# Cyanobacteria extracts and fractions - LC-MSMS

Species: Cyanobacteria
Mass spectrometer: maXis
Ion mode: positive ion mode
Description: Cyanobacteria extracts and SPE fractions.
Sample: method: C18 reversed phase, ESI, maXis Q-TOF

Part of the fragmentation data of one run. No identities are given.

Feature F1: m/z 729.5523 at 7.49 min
73.0156 (1), 164.9014 (1), 167.0360 (2), 184.0541 (28), 185.0542 (1), 189.1467 (1), 195.1187 (1), 225.0234 (1), 299.0514 (2), 355.0618 (4), 356.0555 (1), 371.0902 (1), 375.2232 (1), 418.9911 (1), 429.0773 (1), 463.1051 (1), 479.9586 (1), 534.9584 (1), 535.3281 (1), 557.2380 (1), 562.6874 (1), 613.4077 (1), 649.9300 (1), 665.3747 (1), 693.4609 (2), 695.3094 (1), 696.3140 (1), 713.1168 (2), 713.5394 (1), 714.1298 (1), 726.4802 (2), 726.6106 (1), 727.1392 (2), 727.3373 (1), 727.5896 (1), 729.5510 (100)

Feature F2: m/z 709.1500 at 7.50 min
105.0444 (1), 111.0913 (1), 143.1187 (2), 223.0483 (1), 299.0458 (1), 355.0575 (1), 356.0617 (1), 357.0581 (1), 359.0237 (1), 361.0211 (1), 405.3391 (1), 424.3498 (1), 431.0817 (1), 671.9394 (1), 691.1413 (1), 692.1327 (1), 705.5177 (1), 706.5247 (1), 706.6138 (1), 707.1765 (2), 707.4846 (1), 707.6333 (1), 709.1505 (100)

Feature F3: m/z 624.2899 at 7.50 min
393.9637 (2), 413.9712 (2), 415.9663 (1), 455.9834 (2), 475.9890 (3), 477.9851 (4), 540.0038 (11), 541.0065 (1), 558.0144 (4), 622.0286 (100)

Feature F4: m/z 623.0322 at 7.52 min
269.9236 (4), 289.9316 (7), 290.9165 (4), 291.9277 (4), 331.9441 (9), 351.9526 (6), 353.9477 (4), 373.9560 (4), 393.9641 (18), 413.9721 (11), 415.9665 (12), 455.9827 (16), 457.9786 (4), 475.9904 (19), 477.9856 (31), 540.0036 (84), 541.0045 (9), 558.0158 (26), 623.0322 (100)

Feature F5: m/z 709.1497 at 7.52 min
97.0729 (3), 105.0437 (3), 115.0611 (9), 133.0689 (3), 137.0703 (4), 143.1220 (12), 164.9003 (2), 200.9332 (2), 272.2334 (2), 313.2772 (3), 352.2766 (3), 355.0585 (3), 388.3374 (2), 405.3467 (6), 423.3541 (7), 424.3645 (2), 441.3742 (2), 536.4660 (2), 546.4966 (3), 625.3347 (2), 627.4467 (2), 627.5083 (4), 629.4753 (3), 642.4985 (3), 671.9441 (2), 705.5034 (5), 705.6124 (8), 706.4548 (6), 706.5009 (5), 706.6080 (4), 707.0056 (3), 707.1763 (10), 707.3860 (3), 707.4817 (10), 707.6035 (4), 709.1530 (100)

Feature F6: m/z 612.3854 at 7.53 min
89.0318 (2), 133.0623 (5), 135.0940 (2), 144.0567 (3), 166.0714 (4), 177.0920 (5), 284.9977 (3), 292.2524 (3), 299.0454 (2), 355.0634 (5), 371.0908 (3), 529.3484 (4), 531.3476 (2), 540.2679 (5), 549.2485 (13), 550.2510 (7), 551.2590 (3), 567.2828 (3), 583.3967 (3), 592.0376 (2), 609.3082 (25), 609.4226 (6), 610.3096 (23), 610.4003 (5), 610.4518 (2), 610.4928 (4), 610.7516 (2), 612.3848 (100)

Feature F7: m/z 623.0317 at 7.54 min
269.9232 (4), 289.9310 (5), 331.9435 (10), 333.9397 (4), 351.9525 (6), 353.9460 (4), 393.9631 (19), 395.9602 (4), 413.9713 (11), 415.9655 (11), 455.9825 (17), 457.9783 (6), 475.9890 (17), 477.9846 (35), 478.9834 (5), 540.0038 (85), 541.0065 (9), 558.0135 (28), 623.0313 (100)

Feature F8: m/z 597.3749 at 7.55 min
109.0761 (1), 133.0629 (3), 144.0537 (3), 166.0687 (3), 167.0865 (1), 210.1015 (1), 232.1103 (1), 235.1308 (1), 283.1547 (1), 299.0568 (2), 300.0559 (1), 355.0577 (1), 365.2371 (2), 518.3285 (1), 535.3460 (2), 561.3744 (2), 561.8799 (1), 568.1881 (2), 577.3583 (2), 594.3242 (2), 594.3846 (3), 594.4752 (1), 595.2886 (2), 595.4117 (2), 597.3745 (100)

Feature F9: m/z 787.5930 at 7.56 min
104.0802 (1), 132.0782 (1), 184.0540 (7), 185.0570 (1), 784.5854 (1), 785.5071 (2), 785.5670 (1), 787.5942 (100)

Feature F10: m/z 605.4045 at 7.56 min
142.9159 (5), 177.0904 (2), 368.2315 (2), 504.2471 (2), 519.2332 (4), 523.2634 (3), 535.3411 (13), 536.2343 (2), 536.3444 (6), 537.3344 (3), 539.2610 (2), 544.2058 (3), 547.2366 (3), 548.2426 (3), 549.2446 (17), 550.2496 (3), 573.4092 (2), 579.2895 (3), 581.3096 (2), 582.7013 (21), 583.0334 (18), 583.3673 (16), 583.7050 (5), 584.0320 (2), 602.3730 (2), 602.5710 (2), 603.3518 (2), 603.4116 (4), 605.4058 (100)

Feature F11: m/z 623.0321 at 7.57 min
289.9326 (4), 331.9438 (7), 351.9521 (6), 393.9626 (16), 395.9591 (4), 413.9706 (11), 415.9658 (10), 455.9822 (14), 457.9796 (4), 475.9886 (16), 477.9848 (29), 478.9826 (4), 540.0031 (76), 541.0071 (8), 558.0148 (25), 623.0311 (100)

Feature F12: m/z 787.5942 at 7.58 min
104.0805 (1), 184.0546 (2), 787.5943 (100)

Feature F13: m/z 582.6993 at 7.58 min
119.0600 (5), 133.0770 (5), 143.0665 (3), 144.0548 (4), 145.0792 (5), 147.0963 (3), 161.1135 (3), 163.0917 (4), 171.0976 (7), 177.0916 (4), 181.0993 (3), 185.1117 (3), 195.0983 (4), 199.1314 (7), 209.1154 (3), 217.1430 (3), 221.1363 (4), 223.0455 (4), 223.1333 (4), 236.1422 (3), 289.1829 (4), 475.9841 (3), 548.3879 (3), 558.0170 (9), 562.6795 (3), 580.3915 (4), 582.6985 (100)

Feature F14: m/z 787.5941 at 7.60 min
104.0797 (1), 184.0537 (5), 535.3427 (1), 785.5183 (1), 785.5740 (1), 787.5948 (100)

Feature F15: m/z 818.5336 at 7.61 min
89.0314 (2), 133.0631 (2), 166.0701 (1), 177.0924 (2), 184.0537 (4), 188.0852 (1), 221.1223 (1), 232.1134 (1), 241.1777 (1), 254.1297 (1), 259.1927 (2), 265.1526 (1), 299.0513 (1), 313.2629 (2), 314.2713 (1), 333.2349 (1), 334.2333 (1), 351.2488 (1), 355.0591 (1), 359.0206 (1), 535.3403 (2), 536.3480 (1), 589.4761 (1), 789.0202 (1), 815.5930 (1), 816.0493 (2), 816.5101 (1), 816.5508 (1), 816.6402 (3), 818.5329 (100)

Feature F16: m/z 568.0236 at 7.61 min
85.0028 (3), 89.0299 (3), 107.0585 (4), 109.0757 (5), 133.0689 (4), 145.0795 (3), 159.0950 (4), 161.1143 (3), 166.0721 (4), 167.0822 (4), 169.0854 (4), 175.1278 (4), 181.0739 (3), 183.0978 (4), 195.0814 (5), 209.1258 (4), 223.1362 (4), 226.9363 (5), 233.1371 (4), 282.2629 (5), 312.3145 (3), 314.2419 (3), 411.2609 (4), 509.4103 (7), 522.4771 (5), 529.3196 (19), 530.3199 (4), 547.3242 (24), 565.2481 (5), 565.3401 (10), 565.3942 (7), 566.2540 (3), 566.2994 (5), 568.0259 (100)

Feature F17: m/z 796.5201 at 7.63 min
89.0311 (1), 133.0616 (2), 144.0547 (1), 166.0727 (1), 177.0924 (1), 184.0546 (3), 185.0587 (1), 188.0841 (1), 221.1222 (1), 232.1124 (1), 377.2047 (1), 535.3393 (1), 793.5403 (1), 793.6389 (1), 794.0383 (2), 794.5381 (2), 794.6017 (1), 796.5182 (100)

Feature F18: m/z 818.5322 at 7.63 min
89.0292 (2), 106.0220 (2), 133.0617 (2), 144.0520 (2), 147.0956 (2), 177.0913 (2), 184.0543 (19), 241.1785 (2), 259.1922 (7), 260.1957 (3), 277.1678 (4), 278.1694 (2), 299.0467 (3), 313.2632 (12), 314.2697 (3), 333.2297 (5), 351.2437 (2), 355.0645 (7), 356.0632 (3), 357.0583 (2), 359.0251 (2), 534.2601 (2), 535.3380 (9), 536.3471 (3), 537.3483 (3), 589.4786 (6), 590.4517 (2), 590.4880 (3), 591.4890 (4), 775.0081 (3), 788.5060 (2), 815.5525 (2), 815.6081 (2), 816.5515 (3), 816.6353 (13), 818.5342 (100)

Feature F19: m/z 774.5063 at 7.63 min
133.0619 (2), 134.0653 (1), 144.0526 (1), 166.0707 (1), 177.0939 (1), 184.0547 (6), 188.0852 (1), 232.1141 (1), 535.3348 (1), 536.3502 (1), 744.4926 (1), 771.5315 (1), 771.6665 (2), 772.0270 (2), 772.5245 (2), 772.5786 (1), 772.6542 (2), 774.5058 (100)

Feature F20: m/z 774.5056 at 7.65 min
89.0326 (1), 133.0615 (1), 166.0696 (1), 177.0918 (1), 184.0541 (6), 188.0850 (1), 421.2326 (1), 535.3381 (1), 744.4868 (1), 771.6694 (1), 772.0252 (1), 772.5272 (1), 772.6500 (1), 774.5058 (100)

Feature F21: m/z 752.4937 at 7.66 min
89.0316 (1), 102.0411 (1), 133.0629 (2), 144.0532 (1), 166.0699 (1), 177.0914 (1), 184.0551 (1), 188.0862 (1), 232.1150 (1), 361.2683 (1), 394.3246 (1), 570.5245 (1), 694.5087 (1), 722.4711 (1), 738.3665 (1), 749.5076 (1), 750.0179 (1), 750.5127 (2), 752.4925 (100)

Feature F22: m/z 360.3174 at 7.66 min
79.0235 (3), 85.0709 (2), 95.0581 (2), 103.0280 (4), 105.0431 (100), 106.0461 (9), 109.0730 (1), 122.0721 (22), 123.0784 (2), 256.2487 (5), 257.2529 (2), 282.2677 (1), 360.3169 (37)

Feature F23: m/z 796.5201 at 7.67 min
89.0307 (3), 133.0615 (5), 137.0379 (3), 184.0553 (40), 313.2680 (3), 339.1873 (3), 535.3449 (8), 561.1511 (3), 592.5754 (3), 600.3829 (3), 653.5551 (4), 719.4119 (3), 730.4802 (8), 730.9843 (6), 731.4723 (7), 752.4896 (9), 752.9960 (3), 753.4898 (5), 753.5377 (5), 761.4927 (4), 778.6499 (4), 792.6285 (3), 793.5138 (12), 793.6280 (10), 794.0179 (8), 794.3986 (4), 794.4903 (9), 794.5373 (10), 794.6462 (7), 796.5181 (100)

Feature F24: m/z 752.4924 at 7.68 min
89.0322 (1), 133.0622 (1), 144.0521 (1), 184.0549 (1), 361.2681 (1), 392.2880 (1), 394.3211 (1), 694.5158 (1), 749.4888 (1), 750.0007 (1), 750.5017 (1), 750.6315 (1), 752.4924 (100)

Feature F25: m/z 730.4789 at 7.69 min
89.0310 (1), 133.0634 (1), 144.0558 (1), 166.0723 (1), 177.0910 (1), 184.0545 (18), 185.0569 (1), 535.3434 (1), 700.4695 (1), 727.9995 (1), 728.4979 (1), 728.5665 (1), 730.4786 (100)

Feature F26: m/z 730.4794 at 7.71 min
89.0310 (1), 133.0622 (2), 166.0692 (1), 177.0919 (2), 184.0542 (35), 185.0582 (4), 210.0993 (1), 221.0654 (1), 377.2141 (1), 415.0307 (1), 608.9931 (1), 700.4636 (1), 700.9763 (1), 727.4655 (1), 727.5026 (1), 728.5079 (1), 728.6150 (1), 730.4780 (100)

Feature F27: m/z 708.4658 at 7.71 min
115.0604 (1), 133.0632 (1), 144.0537 (1), 166.0702 (1), 177.0926 (1), 188.0836 (1), 405.3397 (1), 406.3317 (1), 423.3474 (1), 573.2868 (1), 633.3112 (1), 634.3041 (1), 705.4438 (1), 705.6138 (2), 706.4747 (1), 706.6179 (2), 708.4651 (100)

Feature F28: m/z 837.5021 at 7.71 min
109.0728 (3), 120.0559 (4), 184.0549 (26), 215.1033 (4), 239.2243 (4), 265.1843 (5), 277.2034 (4), 283.1962 (6), 313.2668 (9), 344.1836 (3), 349.1901 (8), 356.0676 (3), 511.2893 (3), 537.2628 (3), 539.2886 (3), 540.2820 (4), 549.3475 (3), 557.2518 (3), 583.3083 (3), 611.4603 (19), 612.4663 (13), 613.4843 (3), 652.5883 (3), 661.4650 (8), 679.2302 (3), 708.4658 (4), 731.0186 (3), 753.9910 (3), 779.5574 (3), 818.5640 (3), 819.5375 (4), 834.5198 (5), 835.4255 (3), 835.5294 (5), 835.6080 (6), 837.4996 (100)

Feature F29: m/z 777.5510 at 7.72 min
86.0672 (7), 124.9747 (10), 146.0197 (8), 164.0337 (12), 182.0247 (6), 184.0542 (100), 200.0382 (7), 249.2070 (10), 265.1995 (16), 275.1909 (6), 282.2682 (6), 286.2628 (16), 287.2643 (10), 387.2818 (8), 392.2357 (6), 438.2419 (12), 439.2434 (9), 456.2595 (7), 566.5192 (10), 584.5253 (10), 585.5314 (9), 602.5358 (12), 614.5009 (8), 708.4636 (11), 708.9672 (12), 759.5367 (38), 760.5431 (15), 773.9976 (7), 774.4456 (10), 774.5088 (49), 774.6407 (20), 775.0081 (45), 775.5081 (24), 775.6326 (12), 776.0137 (8), 777.5522 (21)

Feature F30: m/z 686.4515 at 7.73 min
89.0313 (1), 133.0632 (1), 144.0552 (1), 166.0699 (1), 177.0938 (1), 188.0845 (1), 684.4487 (1), 686.4514 (100)

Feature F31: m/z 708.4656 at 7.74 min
89.0322 (1), 115.0621 (3), 117.0657 (1), 133.0635 (1), 144.0528 (1), 147.9998 (1), 159.0554 (1), 291.2607 (1), 292.2491 (1), 300.2780 (2), 397.3326 (1), 405.3401 (5), 406.3344 (2), 423.3464 (4), 424.3505 (1), 442.3781 (1), 511.4891 (1), 512.4814 (1), 515.3250 (1), 523.4691 (1), 548.4902 (1), 629.4800 (1), 678.4587 (2), 678.9517 (2), 688.6174 (1), 705.2188 (2), 705.4565 (2), 705.5251 (1), 705.6136 (9), 706.4196 (1), 706.5026 (3), 706.6172 (4), 708.4649 (100)

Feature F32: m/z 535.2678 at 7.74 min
73.0152 (2), 142.9162 (5), 149.0217 (1), 207.0140 (3), 223.0454 (5), 225.0276 (5), 260.0364 (1), 262.2334 (1), 263.2447 (1), 266.9862 (3), 281.0399 (3), 282.2676 (2), 284.9973 (7), 286.0002 (3), 299.0487 (7), 300.0520 (3), 341.0146 (1), 355.0598 (8), 356.0630 (2), 357.0579 (1), 359.0197 (2), 371.0919 (2), 420.2267 (2), 433.1974 (2), 434.2361 (1), 435.2513 (6), 436.2461 (2), 447.2123 (4), 448.2168 (2), 462.2402 (1), 506.2299 (2), 507.2722 (10), 508.2802 (2), 533.2476 (2), 533.3662 (2), 535.2678 (100)

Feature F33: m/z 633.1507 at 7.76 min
223.0480 (2), 224.0488 (1), 225.0439 (1), 283.0377 (1), 284.9980 (1), 286.9978 (1), 299.0544 (1), 300.0502 (1), 301.0472 (1), 355.0608 (3), 356.0626 (2), 357.0603 (5), 358.0601 (2), 361.0178 (1), 371.0938 (1), 373.0925 (1), 431.0800 (1), 633.1498 (100)

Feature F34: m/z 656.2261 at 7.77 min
89.0319 (8), 133.0642 (7), 149.0215 (8), 167.0373 (12), 177.0900 (7), 223.0474 (29), 225.0316 (13), 239.0783 (7), 266.9855 (9), 281.0347 (9), 284.9994 (20), 285.9996 (10), 299.0532 (22), 341.0082 (11), 343.0077 (7), 355.0626 (86), 356.0640 (33), 357.0592 (13), 358.0603 (9), 359.0217 (21), 359.0518 (9), 360.0145 (7), 371.0931 (29), 372.0951 (9), 373.0855 (7), 429.0848 (10), 569.1855 (7), 583.2089 (15), 620.4197 (7), 625.2184 (18), 626.2271 (13), 635.2858 (8), 653.2903 (10), 654.4193 (7), 654.4893 (10), 654.6029 (100)

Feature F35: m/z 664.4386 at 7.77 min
421.2296 (1), 466.2287 (1), 492.2122 (1), 503.2435 (2), 504.2453 (1), 507.2686 (2), 508.2781 (2), 509.2855 (3), 535.2690 (14), 536.2733 (5), 537.2831 (4), 551.2638 (3), 552.2715 (24), 553.2771 (13), 554.2887 (2), 561.2491 (2), 563.2650 (5), 564.2626 (1), 579.2589 (14), 580.2649 (8), 581.2706 (6), 582.2787 (1), 606.2457 (1), 607.2521 (7), 608.2557 (2), 622.0340 (2), 623.3241 (6), 624.3265 (1), 625.2677 (21), 626.2689 (6), 649.3033 (8), 650.3069 (3), 661.4438 (1), 661.4900 (1), 662.4266 (1), 664.4383 (100)

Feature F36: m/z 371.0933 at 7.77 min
73.0159 (16), 91.0290 (8), 132.9898 (2), 147.0445 (1), 149.0226 (9), 151.0014 (3), 167.0353 (8), 169.0147 (4), 207.0153 (2), 223.0468 (1), 225.0274 (3), 248.9713 (1), 250.9517 (4), 265.0057 (5), 266.9857 (52), 267.9879 (9), 268.9668 (25), 269.9675 (6), 270.9641 (2), 278.9620 (1), 281.0392 (15), 282.0400 (4), 283.0184 (12), 284.0189 (4), 284.9978 (100), 285.9983 (24), 286.9952 (16), 299.0510 (34), 300.0497 (10), 301.0484 (5), 303.0084 (10), 304.0089 (2), 339.0324 (1), 355.0627 (9), 356.0647 (2), 357.0580 (3)

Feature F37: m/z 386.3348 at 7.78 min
79.0234 (2), 83.0569 (1), 85.0723 (1), 93.0427 (1), 97.0734 (1), 103.0270 (5), 105.0163 (1), 105.0430 (100), 106.0463 (9), 107.0581 (2), 109.0753 (2), 121.0772 (3), 122.0722 (22), 123.0754 (2), 135.0923 (2), 148.0540 (3), 149.0230 (3), 149.0541 (1), 167.0360 (3), 190.1030 (3), 204.1213 (5), 207.0156 (8), 218.1371 (3), 223.0479 (11), 224.0497 (1), 225.0275 (25), 226.0273 (2), 227.0094 (1), 232.1536 (2), 266.9840 (1), 281.0375 (4), 283.0161 (1), 284.9970 (2), 299.0500 (11), 300.0537 (1), 386.3342 (36)

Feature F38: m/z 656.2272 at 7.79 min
149.0237 (9), 167.0360 (10), 221.0697 (7), 223.0484 (27), 224.0488 (4), 225.0275 (12), 239.0809 (12), 266.9842 (10), 268.9831 (4), 281.0392 (11), 284.9982 (25), 285.9984 (8), 286.9972 (5), 297.0720 (4), 299.0501 (24), 300.0504 (10), 301.0496 (5), 341.0064 (4), 355.0613 (100), 356.0617 (40), 357.0602 (21), 358.0612 (6), 359.0203 (19), 360.0201 (5), 371.0932 (28), 372.0940 (8), 373.0814 (7), 415.0313 (4), 418.9869 (5), 429.0844 (9), 430.0868 (5), 445.1138 (4), 467.0973 (7), 541.1185 (5), 542.1196 (5), 654.6058 (15)

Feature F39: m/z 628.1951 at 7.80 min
73.0159 (6), 149.0230 (6), 167.0354 (6), 207.0156 (5), 223.0478 (48), 224.0484 (10), 225.0280 (20), 226.0275 (4), 266.9863 (13), 267.9874 (3), 268.9756 (2), 281.0389 (16), 282.0399 (4), 284.9979 (33), 285.9984 (8), 286.9960 (5), 297.0709 (6), 299.0507 (39), 300.0515 (11), 301.0484 (5), 303.0091 (3), 341.0087 (10), 342.0094 (3), 355.0614 (100), 356.0620 (34), 357.0599 (19), 358.0596 (3), 359.0200 (21), 360.0209 (7), 361.0189 (4), 371.0932 (20), 372.0943 (7), 373.0828 (5), 429.0829 (10), 430.0834 (4), 431.0822 (2)

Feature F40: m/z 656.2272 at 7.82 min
73.0153 (6), 147.0433 (4), 149.0229 (10), 167.0352 (12), 211.0030 (4), 221.0684 (8), 223.0480 (30), 224.0491 (8), 225.0299 (9), 239.0799 (15), 266.9867 (12), 281.0397 (12), 284.9986 (29), 285.9982 (7), 286.9955 (6), 299.0511 (28), 300.0522 (9), 301.0496 (7), 341.0082 (6), 355.0616 (100), 356.0629 (37), 357.0591 (23), 358.0580 (6), 359.0211 (19), 360.0232 (5), 361.0195 (4), 371.0927 (24), 372.0943 (8), 373.0840 (4), 400.9753 (5), 401.9779 (4), 418.9894 (6), 429.0847 (9), 467.1014 (6), 541.1221 (4), 654.6008 (11)
